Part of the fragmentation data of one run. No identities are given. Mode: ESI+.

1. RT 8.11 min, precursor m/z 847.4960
847.4657;100.0 / 846.5041;2.0

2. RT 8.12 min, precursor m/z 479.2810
447.2515;14.2 / 442.2962;10.3 / 441.2956;47.8 / 432.7266;7.7 / 311.2587;56.6 / 304.1021;15.8 /
239.2385;20.5 / 227.1282;35.7 / 171.1022;100.0 / 153.0916;6.8 / 135.0820;6.2 / 125.0963;51.2 /
107.0855;6.1 / 97.1025;23.0 / 95.0876;9.1 / 85.1015;6.5 / 83.0847;11.3

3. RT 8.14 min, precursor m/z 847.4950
847.5688;1.1 / 847.4651;100.0 / 846.5044;1.3

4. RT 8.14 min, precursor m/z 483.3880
447.2434;8.8 / 443.3029;4.5 / 442.3003;11.0 / 314.2844;7.8 / 313.2705;19.7 / 312.2643;12.6 /
311.2571;40.2 / 239.2420;11.0 / 227.1276;29.4 / 172.1060;8.5 / 171.1011;100.0 / 155.0127;7.9 /
125.0971;46.7 / 123.1186;10.7 / 109.1004;6.2 / 107.0871;4.1 / 97.1026;16.3 / 95.0860;11.3 /
85.1023;8.5 / 83.0854;8.3 / 71.0848;8.3 / 57.0699;4.7

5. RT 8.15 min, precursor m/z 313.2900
284.1546;12.7 / 268.2658;19.4 / 257.2499;100.0 / 239.2362;25.4 / 234.9070;54.1 / 221.2223;11.0 /
216.9012;14.1 / 197.0793;13.0 / 187.1120;13.8 / 149.0234;31.0 / 136.9309;34.1 / 123.1162;19.3 /
109.1015;40.0 / 97.1045;15.9 / 95.0862;40.2 / 91.0566;16.2 / 85.1036;46.0 / 83.0857;34.0 /
81.0702;23.9 / 71.0860;32.5 / 69.0680;13.8 / 57.0701;36.6

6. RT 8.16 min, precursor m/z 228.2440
200.7640;12.7 / 200.1540;11.5 / 189.9371;11.4 / 171.1041;27.1 / 165.0849;13.4 / 136.9998;19.1 /
125.1003;14.4 / 116.1052;21.0 / 109.1071;15.5 / 103.9556;53.2 / 102.0933;78.6 / 97.1026;29.8 /
88.0760;100.0 / 71.0848;17.4

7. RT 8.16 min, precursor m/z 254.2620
173.1732;12.9 / 172.1703;100.0

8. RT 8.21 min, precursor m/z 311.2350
293.2332;18.9 / 268.2616;33.2 / 257.2435;61.8 / 239.2361;69.3 / 151.1496;19.8 / 149.0261;64.0 /
136.1217;35.5 / 124.1217;17.1 / 119.0502;18.3 / 109.1015;48.2 / 103.0787;23.7 / 97.1036;45.0 /
96.0818;16.2 / 95.0855;63.7 / 91.0542;66.7 / 85.1015;91.6 / 85.0642;22.7 / 83.0860;49.1 /
81.0696;100.0 / 71.0866;40.7 / 57.0702;21.1 / 55.0530;16.1

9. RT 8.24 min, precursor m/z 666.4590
185.0777;6.2 / 184.0742;100.0

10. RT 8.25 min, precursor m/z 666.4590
185.0767;6.3 / 184.0740;100.0

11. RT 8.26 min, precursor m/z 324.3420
245.8773;100.0 / 109.1025;81.7

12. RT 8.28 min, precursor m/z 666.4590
185.0751;7.8 / 184.0738;100.0

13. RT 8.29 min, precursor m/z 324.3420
307.2611;33.5 / 306.2177;39.5 / 285.3014;47.3 / 285.1795;27.7 / 284.2928;100.0 / 284.2404;24.7 /
283.2549;29.5 / 283.2311;47.5 / 282.2776;24.3 / 251.7720;28.4 / 239.0673;26.4 / 227.1109;24.3 /
215.7999;26.0 / 195.1477;42.9 / 185.1444;36.2 / 178.1682;26.7 / 153.1243;36.2 / 123.1163;30.7 /
95.0834;40.0 / 83.0866;58.5 / 81.0714;74.0 / 69.0693;33.4

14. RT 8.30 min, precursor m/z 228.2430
116.1087;100.0 / 102.0911;68.1

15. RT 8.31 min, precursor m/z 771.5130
756.5541;39.1 / 195.0032;10.0 / 184.0730;100.0

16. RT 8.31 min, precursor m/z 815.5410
637.4617;25.8 / 605.4579;30.9 / 407.2777;23.4 / 313.2808;49.6 / 185.0733;22.8 / 184.0730;100.0 /
89.0594;23.9

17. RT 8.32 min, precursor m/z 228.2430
189.9252;78.5 / 187.9278;45.5 / 148.9061;64.5 / 144.1371;69.5 / 131.0944;85.4 / 128.0435;69.5 /
102.0927;100.0 / 85.1055;52.4

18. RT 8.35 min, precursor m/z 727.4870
689.3602;100.0

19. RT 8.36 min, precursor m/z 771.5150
765.8571;3.5 / 757.5466;5.1 / 756.5516;34.2 / 753.4683;3.2 / 611.4559;8.4 / 371.1730;3.6 /
345.1740;3.2 / 297.3043;3.2 / 195.0105;3.3 / 194.9963;4.3 / 184.0743;100.0

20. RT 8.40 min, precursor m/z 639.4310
623.5053;76.5 / 157.1235;66.0 / 133.0874;90.7 / 89.0617;100.0

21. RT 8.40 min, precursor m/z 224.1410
166.0565;7.8 / 165.0554;100.0 / 138.9738;3.0 / 121.0663;26.9 / 93.0711;30.0 / 91.0537;3.4 /
79.0545;5.7

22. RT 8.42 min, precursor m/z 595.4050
581.4857;27.9 / 580.4807;34.5 / 579.4766;100.0 / 177.1092;36.8 / 133.0875;97.8 / 89.0638;27.5

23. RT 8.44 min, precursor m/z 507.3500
428.1425;20.4 / 427.1391;20.8 / 426.1429;60.6 / 425.1466;28.2 / 424.1440;53.6 / 415.2246;23.4 /
372.1663;20.3 / 371.1620;100.0 / 195.0052;61.4

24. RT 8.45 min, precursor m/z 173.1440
132.0904;11.4 / 131.0864;100.0

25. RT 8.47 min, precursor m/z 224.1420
166.0589;19.6 / 165.0555;100.0 / 143.1205;3.2 / 137.9634;3.3 / 121.0646;26.3 / 119.0488;3.7 /
101.9500;4.6 / 100.1110;7.1 / 93.0700;41.0 / 79.0575;8.0 / 58.0648;5.9

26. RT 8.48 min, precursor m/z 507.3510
490.2662;9.5 / 489.2513;13.4 / 469.3293;15.4 / 465.3365;6.9 / 444.1559;6.0 / 428.1463;9.6 /
427.1454;16.5 / 426.1427;90.1 / 425.1492;40.3 / 424.1474;37.9 / 415.2213;12.3 / 387.1348;8.6 /
386.1246;7.3 / 385.1119;7.3 / 383.1229;10.4 / 372.1669;15.0 / 371.1653;100.0 / 313.2761;24.8 /
195.0042;36.3 / 176.9920;17.6 / 171.1023;6.8 / 109.1016;5.8

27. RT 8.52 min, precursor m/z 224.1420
166.0586;12.8 / 165.0549;100.0 / 122.0666;3.2 / 121.0655;23.8 / 100.1116;3.5 / 99.9690;3.0 /
93.0712;28.1 / 91.0524;3.1 / 79.0548;7.6 / 58.0637;3.7

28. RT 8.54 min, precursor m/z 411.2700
373.1613;9.7 / 372.1646;21.0 / 371.1629;100.0 / 175.1069;3.4

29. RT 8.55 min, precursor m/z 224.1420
182.9659;3.0 / 166.0562;9.4 / 165.0554;100.0 / 147.0833;9.4 / 121.0646;33.4 / 100.1120;7.1 /
99.9714;3.4 / 93.0705;24.2 / 91.0509;3.9 / 79.0551;10.6 / 60.0821;6.0 / 58.0649;6.5

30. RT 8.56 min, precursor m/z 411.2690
373.1611;9.1 / 372.1663;23.6 / 371.1630;100.0 / 175.1082;8.7

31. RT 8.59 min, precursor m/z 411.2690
373.1583;7.4 / 372.1649;18.4 / 371.1637;100.0

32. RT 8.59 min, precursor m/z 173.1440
158.0783;3.0 / 132.0891;8.6 / 131.0863;100.0 / 91.0529;5.1

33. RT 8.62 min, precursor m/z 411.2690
373.1601;6.1 / 372.1696;24.8 / 371.1619;100.0 / 171.1031;3.0

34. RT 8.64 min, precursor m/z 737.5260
599.5044;17.3 / 597.4851;11.4 / 373.1669;8.0 / 372.1656;15.5 / 371.1612;100.0 / 184.0760;15.2

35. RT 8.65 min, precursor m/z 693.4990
533.3823;67.0 / 475.3401;78.5 / 371.1605;100.0 / 184.0770;89.9

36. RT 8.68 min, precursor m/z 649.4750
633.3871;63.6 / 511.3925;80.4 / 184.0709;100.0

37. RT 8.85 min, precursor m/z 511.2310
372.1655;49.1 / 371.1615;55.9 / 339.2902;100.0

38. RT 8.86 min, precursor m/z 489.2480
119.0496;15.4 / 106.0736;10.1 / 105.0706;100.0

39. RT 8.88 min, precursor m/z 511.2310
505.3275;8.9 / 495.3809;10.0 / 495.3436;15.8 / 471.5282;10.1 / 471.3539;11.1 / 469.3223;15.4 /
391.1507;16.8 / 385.2946;15.8 / 373.1638;10.0 / 372.1692;38.0 / 371.1646;59.6 / 340.2916;28.6 /
339.2928;100.0 / 275.2042;10.0 / 242.9165;9.5 / 221.8828;9.2 / 189.1606;9.9 / 155.0119;11.9 /
136.1245;9.1

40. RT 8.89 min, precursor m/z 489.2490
489.2489;4.0 / 473.1155;7.7 / 452.4290;3.4 / 410.1347;4.6 / 372.1668;4.1 / 371.1642;52.6 /
370.1735;4.2 / 369.1064;3.5 / 366.1473;5.4 / 365.1481;16.2 / 339.2947;8.0 / 259.1582;3.7 /
249.1829;3.7 / 239.1475;4.9 / 234.1178;5.6 / 164.9296;6.5 / 142.9495;16.4 / 133.0897;6.0 /
119.0489;30.4 / 106.0717;5.9 / 105.0698;100.0 / 81.0715;5.3

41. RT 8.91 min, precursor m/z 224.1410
166.0599;16.3 / 165.0563;100.0 / 121.0665;33.2 / 100.1121;4.1 / 93.0705;36.1 / 79.0550;11.5 /
60.0815;6.1 / 58.0653;4.3

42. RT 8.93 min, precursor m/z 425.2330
410.3513;7.6 / 409.3478;10.7 / 388.1317;7.3 / 387.1805;13.2 / 387.1368;7.2 / 385.1772;46.8 /
383.2087;9.4 / 369.1558;13.0 / 366.1993;44.0 / 365.2057;66.3 / 365.1868;100.0 / 362.7524;9.8 /
343.1221;11.1 / 325.3354;7.9 / 324.3253;26.0 / 282.1429;8.2 / 281.1335;20.0 / 247.2074;7.2 /
219.1783;7.5 / 133.0842;9.7 / 125.0513;12.7 / 113.0846;14.2

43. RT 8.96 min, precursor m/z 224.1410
171.1052;12.2 / 166.0597;11.8 / 165.0554;100.0 / 125.0962;4.5 / 121.0655;19.4 / 107.0877;4.0 /
100.1129;5.5 / 97.1036;4.8 / 93.0701;34.7 / 83.0865;4.2 / 79.0550;10.6

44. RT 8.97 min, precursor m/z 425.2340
388.0875;5.7 / 387.1845;6.7 / 387.1416;4.7 / 385.2615;6.9 / 385.1930;17.2 / 385.1696;17.5 /
385.1505;4.9 / 383.4064;5.7 / 369.1509;5.7 / 366.1971;15.2 / 365.1954;100.0 / 343.1338;7.7 /
325.3252;4.6 / 324.3362;8.7 / 324.3169;12.5 / 281.1311;9.3 / 219.1765;5.0 / 125.0610;4.6 /
111.0834;6.2 / 95.0874;5.3 / 81.0712;5.5 / 70.9796;4.6

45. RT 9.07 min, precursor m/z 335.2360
321.3225;16.5 / 297.2405;23.9 / 296.2465;20.2 / 294.3168;17.4 / 288.8576;16.7 / 256.2663;56.9 /
255.2190;18.4 / 254.8765;33.5 / 252.8802;55.3 / 234.8689;54.8 / 195.1009;100.0 / 181.1162;44.4 /
177.0933;18.7 / 142.9482;18.2 / 114.9776;23.7 / 111.1126;26.8 / 109.1007;53.3 / 107.0847;23.6 /
95.0891;27.9 / 83.0879;31.3 / 81.0712;44.3 / 52.9486;18.6

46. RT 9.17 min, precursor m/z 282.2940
240.2319;3.2 / 201.2045;13.0 / 200.2016;100.0 / 83.0857;3.1

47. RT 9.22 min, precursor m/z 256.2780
116.1080;34.6 / 102.0924;96.7 / 88.0769;100.0

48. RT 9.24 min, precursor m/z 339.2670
323.2890;10.9 / 322.2655;12.0 / 321.3120;16.3 / 304.3076;11.1 / 303.3037;17.0 / 301.0769;30.0 /
298.3096;32.0 / 296.2912;28.7 / 263.2296;17.1 / 256.2636;12.3 / 249.2217;10.1 / 240.2333;100.0 /
157.0116;20.0 / 149.1296;14.2 / 135.1105;24.9 / 125.1381;10.0 / 121.1000;10.2 / 111.1193;18.8 /
109.1009;12.7 / 97.1006;13.3 / 95.0845;20.5 / 86.0608;12.0

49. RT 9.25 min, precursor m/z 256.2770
240.2684;28.1 / 175.1473;29.0 / 136.9390;21.4 / 116.1098;21.4 / 109.0996;16.6 / 102.0937;77.3 /
88.0776;100.0

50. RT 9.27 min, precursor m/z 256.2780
251.2692;48.5 / 240.2741;41.2 / 240.1346;29.6 / 219.1953;34.5 / 191.1539;30.1 / 186.1726;62.1 /
175.1439;44.2 / 175.0906;66.9 / 163.1523;32.5 / 162.0220;33.5 / 144.1378;38.8 / 136.9329;58.2 /
111.1179;30.1 / 105.0703;46.1 / 102.0925;82.6 / 97.1021;100.0 / 88.0782;93.7 / 83.0876;42.7 /
81.0699;34.5 / 62.0593;38.8 / 58.0658;70.7

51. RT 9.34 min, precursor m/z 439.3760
393.3520;15.3 / 357.1488;8.6 / 250.1889;6.6 / 249.1854;41.9 / 247.1705;8.5 / 235.1712;11.2 /
221.1911;8.3 / 217.1957;19.1 / 205.1961;26.3 / 204.1831;16.8 / 203.1800;97.2 / 201.1647;10.5 /
192.1833;16.8 / 191.1804;100.0 / 189.1640;29.6 / 177.1642;9.4 / 163.1498;11.9 / 149.1333;9.5 /
135.1181;8.1 / 121.1028;7.2 / 109.1022;6.6 / 95.0862;9.0

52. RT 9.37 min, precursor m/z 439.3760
393.3533;15.4 / 357.1487;13.8 / 261.1861;10.9 / 249.1863;34.3 / 247.1688;7.8 / 231.2130;7.8 /
221.1890;7.7 / 217.1941;11.2 / 206.1985;9.2 / 205.1943;30.6 / 204.1833;8.9 / 203.1800;71.1 /
201.1663;7.3 / 192.1834;16.6 / 191.1798;100.0 / 189.1639;20.7 / 177.1650;6.9 / 163.1499;11.6 /
149.1335;8.5 / 135.1168;6.6 / 109.1016;10.1 / 95.0861;9.2

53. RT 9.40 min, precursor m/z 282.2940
266.2545;20.6 / 265.2530;92.1 / 248.2452;19.3 / 247.2430;100.0 / 163.1497;17.5 / 151.1485;15.5 /
149.1347;40.0 / 139.1127;15.7 / 135.1184;42.7 / 128.1080;19.7 / 125.0964;17.8 / 123.1184;16.3 /
121.1013;22.8 / 114.0912;28.8 / 111.1181;30.1 / 111.0815;16.8 / 109.1010;25.5 / 97.1013;69.4 /
95.0854;20.0 / 83.0857;45.7 / 81.0704;26.2 / 69.0708;24.9

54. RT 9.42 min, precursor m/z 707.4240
707.4806;4.4 / 707.3978;100.0 / 707.1333;0.5 / 706.5134;0.8

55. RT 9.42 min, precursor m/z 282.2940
266.2581;18.6 / 265.2527;77.5 / 248.2469;16.5 / 247.2427;100.0 / 163.1490;17.3 / 149.1326;27.3 /
135.1177;42.3 / 128.1078;22.5 / 125.0965;13.8 / 123.1172;17.2 / 121.1024;27.4 / 114.0921;29.2 /
111.1174;24.5 / 111.0808;14.8 / 109.1023;24.4 / 100.0762;18.1 / 97.1019;52.5 / 97.0653;16.1 /
95.0858;27.8 / 83.0862;40.7 / 81.0697;23.3 / 69.0700;26.5

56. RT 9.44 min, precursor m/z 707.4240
707.4891;3.7 / 707.3975;100.0 / 707.3255;0.8 / 706.5075;1.5

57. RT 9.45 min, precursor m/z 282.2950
265.2526;83.3 / 248.2445;26.4 / 247.2412;100.0 / 191.1816;21.9 / 177.1636;18.6 / 163.1488;25.2 /
149.1329;31.5 / 135.1186;43.5 / 125.1334;15.2 / 125.0964;15.7 / 123.1174;27.9 / 121.1010;31.6 /
114.0916;38.2 / 111.1164;49.1 / 109.1026;28.3 / 100.0770;20.4 / 97.1022;56.2 / 97.0653;22.4 /
95.0847;30.3 / 83.0871;45.4 / 81.0694;27.7 / 69.0702;29.0

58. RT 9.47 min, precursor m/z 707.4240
707.4940;7.6 / 707.3972;100.0 / 707.3216;1.2 / 707.1458;0.6 / 707.1145;1.1 / 706.5121;3.7

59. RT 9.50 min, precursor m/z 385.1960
347.2360;45.6 / 345.2474;68.8 / 345.2170;61.4 / 343.2805;35.4 / 343.1320;69.4 / 327.2241;40.1 /
325.3405;34.6 / 325.3278;45.3 / 324.3319;100.0 / 324.3122;51.5 / 282.2172;49.6 / 257.2209;34.2 /
209.1548;35.8 / 187.1513;52.1 / 173.1070;68.4 / 145.0955;36.9 / 111.1150;50.2 / 105.0704;83.0 /
101.0595;38.2 / 95.0881;45.3 / 93.0780;37.0 / 81.0721;33.4

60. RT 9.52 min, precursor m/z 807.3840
697.3086;8.5 / 696.3066;37.1 / 695.3018;73.0 / 585.2557;5.2 / 584.2515;24.4 / 583.2503;68.0 /
472.2036;27.9 / 471.1987;100.0 / 385.1778;8.9 / 360.1492;16.1 / 359.1464;76.6 / 248.0994;5.3 /
247.0940;29.3 / 184.0734;5.6 / 135.0426;5.7

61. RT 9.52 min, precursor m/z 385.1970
368.3894;27.8 / 367.3230;41.3 / 367.2858;29.2 / 352.3436;21.9 / 345.2614;34.8 / 344.1318;25.5 /
343.1294;21.3 / 324.3253;100.0 / 323.2705;23.6 / 297.2769;30.4 / 282.2161;23.0 / 203.1876;28.0 /
149.0249;41.8 / 137.1337;31.2 / 129.0594;23.8 / 109.0982;21.0 / 105.0714;40.0 / 95.0851;30.8

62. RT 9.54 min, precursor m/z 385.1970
382.2084;11.8 / 368.2924;13.6 / 347.2384;25.0 / 344.1318;16.7 / 343.2964;19.8 / 343.2079;11.2 /
343.1263;20.4 / 324.3275;100.0 / 282.2162;30.0 / 269.2495;12.2 / 248.2465;21.2 / 247.2405;13.4 /
247.0281;16.1 / 164.9286;25.2

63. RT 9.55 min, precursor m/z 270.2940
230.2474;3.0 / 159.1570;10.6 / 158.1545;100.0 / 71.0861;17.4

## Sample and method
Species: Camellia sinensis
Material: green tea
Data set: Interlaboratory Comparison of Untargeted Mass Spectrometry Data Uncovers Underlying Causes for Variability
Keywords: natural products, green tea, comparison
